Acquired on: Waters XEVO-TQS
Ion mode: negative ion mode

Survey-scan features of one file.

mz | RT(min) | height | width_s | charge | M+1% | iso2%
255.566 | 11.42 | 5.0e6 | 137 | - | - | -
256.078 | 11.42 | 4.3e6 | 11 | - | - | -
137.000 | 11.42 | 2.2e6 | 21 | - | - | -
253.133 | 11.42 | 1.7e6 | 18 | - | - | -
93.272 | 11.46 | 2.1e6 | 34 | - | - | -
88.918 | 11.46 | 1.7e6 | 18 | - | - | -
240.906 | 11.51 | 1.9e6 | 40 | - | - | -
281.109 | 11.51 | 1.8e6 | 63 | - | - | -
152.237 | 11.51 | 1.8e6 | 66 | - | - | -
151.725 | 11.55 | 2.1e6 | 42 | - | - | -
292.889 | 11.55 | 1.8e6 | 42 | - | - | -
255.694 | 11.59 | 3.1e6 | 26 | - | - | -
479.235 | 11.59 | 1.8e6 | 129 | - | - | -
114.720 | 11.59 | 1.7e6 | 24 | - | - | -
269.074 | 11.59 | 1.6e6 | 21 | - | - | -
479.107 | 11.64 | 2.9e6 | 18 | - | - | -
498.631 | 11.64 | 2.7e6 | 50 | - | - | -
283.926 | 11.64 | 2.4e6 | 55 | - | - | -
118.881 | 11.64 | 1.7e6 | 45 | - | - | -
114.592 | 11.64 | 1.7e6 | 37 | - | - | -
282.582 | 11.68 | 1.8e6 | 171 | - | - | -
449.661 | 11.73 | 4.8e6 | 47 | - | - | -
255.822 | 11.73 | 2.5e6 | 47 | - | - | -
92.952 | 11.73 | 2.2e6 | 87 | - | - | -
284.182 | 11.73 | 1.9e6 | 50 | - | - | -
152.173 | 11.77 | 2.1e6 | 95 | - | - | -
156.911 | 11.77 | 1.7e6 | 50 | - | - | -
293.081 | 11.77 | 1.6e6 | 47 | - | - | -
266.705 | 11.81 | 2.0e6 | 148 | - | - | -
498.311 | 11.81 | 1.8e6 | 74 | - | - | -
175.029 | 11.81 | 1.6e6 | 103 | - | - | -
115.040 | 11.86 | 2.3e6 | 24 | - | - | -
168.947 | 11.86 | 1.8e6 | 47 | - | - | -
146.859 | 11.90 | 2.1e6 | 34 | - | - | -
266.577 | 11.90 | 2.0e6 | 148 | - | - | -
92.695 | 11.90 | 1.8e6 | 113 | - | - | -
152.109 | 11.95 | 2.2e6 | 37 | - | - | -
137.128 | 11.95 | 1.8e6 | 32 | - | - | -
284.054 | 11.99 | 2.6e6 | 148 | - | - | -
284.118 | 11.99 | 1.9e6 | 50 | - | - | -
274.900 | 11.99 | 1.6e6 | 24 | - | - | -
146.603 | 12.03 | 1.7e6 | 21 | - | - | -
255.950 | 12.08 | 3.1e6 | 13 | - | - | -
264.913 | 12.08 | 2.1e6 | 42 | - | - | -
498.439 | 12.08 | 1.9e6 | 84 | - | - | -
367.019 | 12.08 | 1.6e6 | 29 | - | - | -
172.788 | 12.08 | 1.6e6 | 34 | - | - | -
255.758 | 12.17 | 2.9e6 | 45 | - | - | -
283.990 | 12.17 | 2.0e6 | 26 | - | - | -
172.916 | 12.17 | 1.9e6 | 55 | - | - | -
479.107 | 12.21 | 1.9e6 | 47 | - | - | -
89.174 | 12.21 | 1.8e6 | 24 | - | - | -
266.641 | 12.21 | 1.7e6 | 69 | - | - | -
136.040 | 12.21 | 1.7e6 | 74 | - | - | -
217.987 | 12.21 | 1.6e6 | 42 | - | - | -
216.771 | 12.25 | 1.1e7 | 145 | - | - | -
216.450 | 12.30 | 4.3e6 | 126 | - | - | -
151.853 | 12.30 | 4.2e6 | 13 | - | - | -
499.015 | 12.30 | 3.1e6 | 95 | - | - | -
174.901 | 12.30 | 1.9e6 | 34 | - | - | -
479.363 | 12.34 | 2.3e6 | 42 | - | - | -
168.755 | 12.34 | 1.6e6 | 42 | - | - | -
150.445 | 12.38 | 4.2e6 | 84 | - | - | -
147.051 | 12.38 | 2.8e6 | 34 | - | - | -
92.631 | 12.38 | 1.8e6 | 24 | - | - | -
135.975 | 12.38 | 1.7e6 | 53 | - | - | -
200.637 | 12.38 | 1.6e6 | 58 | - | - | -
158.768 | 12.43 | 1.7e6 | 53 | - | - | -
174.645 | 12.47 | 2.0e6 | 50 | - | - | -
256.462 | 12.47 | 1.9e6 | 42 | - | - | -
170.932 | 12.47 | 1.8e6 | 18 | - | - | -
265.169 | 12.47 | 1.7e6 | 42 | - | - | -
179.703 | 12.52 | 4.6e6 | 16 | - | - | -
174.837 | 12.52 | 2.0e6 | 40 | - | - | -
146.667 | 12.52 | 1.9e6 | 32 | - | - | -
632.412 | 12.52 | 1.7e6 | 24 | - | - | -
140.457 | 12.52 | 1.7e6 | 21 | - | - | -
216.578 | 12.56 | 8.0e6 | 145 | - | - | -
478.659 | 12.56 | 2.6e6 | 26 | - | - | -
200.829 | 12.56 | 2.1e6 | 63 | - | - | -
284.502 | 12.56 | 1.9e6 | 63 | - | - | -
283.926 | 12.56 | 1.8e6 | 69 | - | - | -
95.064 | 12.56 | 1.6e6 | 45 | - | - | -
216.963 | 12.60 | 1.2e7 | 100 | - | - | -
216.707 | 12.60 | 1.1e7 | 111 | - | - | -
216.514 | 12.60 | 7.2e6 | 100 | - | - | -
478.467 | 12.60 | 4.5e6 | 58 | - | - | -
265.233 | 12.60 | 1.9e6 | 47 | - | - | -
218.051 | 12.60 | 1.8e6 | 13 | - | - | -
200.958 | 12.65 | 2.4e6 | 53 | - | - | -
200.894 | 12.65 | 2.1e6 | 42 | - | - | -
137.000 | 12.69 | 2.1e6 | 34 | - | - | -
269.138 | 12.69 | 2.0e6 | 47 | - | - | -
171.828 | 12.69 | 1.8e6 | 18 | - | - | -
256.334 | 12.74 | 3.8e6 | 13 | - | - | -
156.847 | 12.74 | 1.8e6 | 69 | - | - | -
256.014 | 12.78 | 3.0e6 | 84 | - | - | -
284.374 | 12.78 | 2.0e6 | 66 | - | - | -
299.098 | 12.78 | 1.6e6 | 16 | - | - | -
217.091 | 12.87 | 1.1e7 | 142 | - | - | -
217.411 | 12.87 | 3.4e6 | 21 | - | - | -
498.567 | 12.87 | 3.2e6 | 13 | - | - | -
180.471 | 12.87 | 1.7e6 | 21 | - | - | -
114.720 | 12.91 | 1.9e6 | 82 | - | - | -
241.162 | 12.91 | 1.6e6 | 16 | - | - | -
216.835 | 12.96 | 1.2e7 | 126 | - | - | -
217.347 | 12.96 | 4.1e6 | 90 | - | - | -
114.976 | 12.96 | 2.6e6 | 82 | - | - | -
283.990 | 12.96 | 1.9e6 | 58 | - | - | -
227.014 | 12.96 | 1.6e6 | 21 | - | - | -
169.075 | 13.00 | 1.6e6 | 61 | - | - | -
217.283 | 13.04 | 7.4e6 | 103 | - | - | -
450.814 | 13.04 | 3.8e6 | 24 | - | - | -
117.089 | 13.04 | 1.6e6 | 32 | - | - | -
201.150 | 13.09 | 2.0e6 | 40 | - | - | -
255.886 | 13.09 | 2.0e6 | 61 | - | - | -
269.074 | 13.13 | 2.1e6 | 34 | - | - | -
201.214 | 13.13 | 2.0e6 | 63 | - | - | -
136.872 | 13.13 | 2.0e6 | 21 | - | - | -
450.686 | 13.18 | 4.8e6 | 18 | - | - | -
173.108 | 13.18 | 1.7e6 | 42 | - | - | -
479.299 | 13.22 | 1.7e6 | 21 | - | - | -
268.690 | 13.26 | 2.2e6 | 11 | - | - | -
168.691 | 13.26 | 1.9e6 | 55 | - | - | -
140.457 | 13.26 | 1.8e6 | 69 | - | - | -
146.987 | 13.31 | 2.4e6 | 34 | - | - | -
173.044 | 13.31 | 2.3e6 | 34 | - | - | -
265.105 | 13.31 | 2.2e6 | 24 | - | - | -
147.115 | 13.31 | 2.2e6 | 37 | - | - | -
227.270 | 13.31 | 1.8e6 | 18 | - | - | -
147.051 | 13.31 | 1.8e6 | 74 | - | - | -
140.649 | 13.35 | 3.2e6 | 24 | - | - | -
217.923 | 13.35 | 2.1e6 | 32 | - | - | -
151.725 | 13.35 | 1.7e6 | 61 | - | - | -
93.144 | 13.39 | 3.0e6 | 11 | - | - | -
265.297 | 13.39 | 2.2e6 | 21 | - | - | -
284.438 | 13.39 | 1.6e6 | 82 | - | - | -
168.883 | 13.44 | 2.4e6 | 18 | - | - | -
265.169 | 13.44 | 1.6e6 | 69 | - | - | -
284.182 | 13.48 | 1.7e6 | 74 | - | - | -
168.627 | 13.48 | 1.6e6 | 71 | - | - | -
268.754 | 13.53 | 2.0e6 | 32 | - | - | -
136.680 | 13.53 | 1.8e6 | 29 | - | - | -
171.700 | 13.53 | 1.7e6 | 87 | - | - | -
158.768 | 13.53 | 1.7e6 | 24 | - | - | -
88.790 | 13.57 | 1.8e6 | 47 | - | - | -
172.916 | 13.57 | 1.7e6 | 66 | - | - | -
172.852 | 13.61 | 2.3e6 | 63 | - | - | -
89.046 | 13.61 | 1.8e6 | 53 | - | - | -
171.444 | 13.61 | 1.6e6 | 26 | - | - | -
479.299 | 13.66 | 2.0e6 | 13 | - | - | -
175.093 | 13.66 | 1.8e6 | 11 | - | - | -
92.695 | 13.66 | 1.8e6 | 16 | - | - | -
172.468 | 13.70 | 1.8e6 | 29 | - | - | -
156.911 | 13.70 | 1.8e6 | 29 | - | - | -
175.029 | 13.70 | 1.8e6 | 24 | - | - | -
499.079 | 13.75 | 2.0e6 | 37 | - | - | -
265.233 | 13.75 | 1.8e6 | 26 | - | - | -
137.256 | 13.79 | 1.9e6 | 32 | - | - | -
156.975 | 13.79 | 1.8e6 | 45 | - | - | -
292.889 | 13.83 | 2.5e6 | 13 | - | - | -
478.915 | 13.83 | 2.1e6 | 63 | - | - | -
169.139 | 13.88 | 2.1e6 | 37 | - | - | -
172.660 | 13.88 | 2.1e6 | 18 | - | - | -
88.662 | 13.88 | 1.7e6 | 21 | - | - | -
152.301 | 13.88 | 1.6e6 | 29 | - | - | -
499.143 | 13.92 | 2.1e6 | 29 | - | - | -
158.703 | 13.92 | 1.6e6 | 32 | - | - | -
136.680 | 13.97 | 1.6e6 | 55 | - | - | -
157.103 | 13.97 | 1.6e6 | 34 | - | - | -
92.631 | 13.97 | 1.6e6 | 34 | - | - | -
283.862 | 14.01 | 2.8e6 | 11 | - | - | -
151.661 | 14.01 | 1.6e6 | 21 | - | - | -
255.758 | 14.05 | 2.6e6 | 16 | - | - | -
93.208 | 14.05 | 2.1e6 | 18 | - | - | -
172.020 | 14.05 | 1.6e6 | 32 | - | - | -
136.040 | 14.10 | 2.4e6 | 42 | - | - | -
93.272 | 14.10 | 1.8e6 | 119 | - | - | -
269.266 | 14.10 | 1.7e6 | 47 | - | - | -
180.471 | 14.14 | 2.1e6 | 26 | - | - | -
264.977 | 14.14 | 1.8e6 | 34 | - | - | -
172.084 | 14.14 | 1.8e6 | 18 | - | - | -
171.828 | 14.23 | 2.2e6 | 13 | - | - | -
137.128 | 14.23 | 1.7e6 | 37 | - | - | -
479.491 | 14.23 | 1.6e6 | 32 | - | - | -
170.612 | 14.27 | 2.1e6 | 47 | - | - | -
120.930 | 14.27 | 1.9e6 | 21 | - | - | -
165.106 | 14.27 | 1.7e6 | 47 | - | - | -
168.563 | 14.27 | 1.7e6 | 119 | - | - | -
170.804 | 14.32 | 2.9e6 | 32 | - | - | -
479.299 | 14.32 | 2.3e6 | 34 | - | - | -
479.363 | 14.36 | 1.8e6 | 26 | - | - | -
138.024 | 14.45 | 1.7e6 | 34 | - | - | -
174.645 | 14.54 | 1.9e6 | 26 | - | - | -
169.203 | 14.54 | 1.8e6 | 16 | - | - | -
264.657 | 14.54 | 1.6e6 | 18 | - | - | -
269.138 | 14.58 | 2.1e6 | 21 | - | - | -
92.695 | 14.76 | 1.8e6 | 13 | - | - | -
147.179 | 14.76 | 1.6e6 | 16 | - | - | -
118.881 | 14.80 | 1.7e6 | 24 | - | - | -
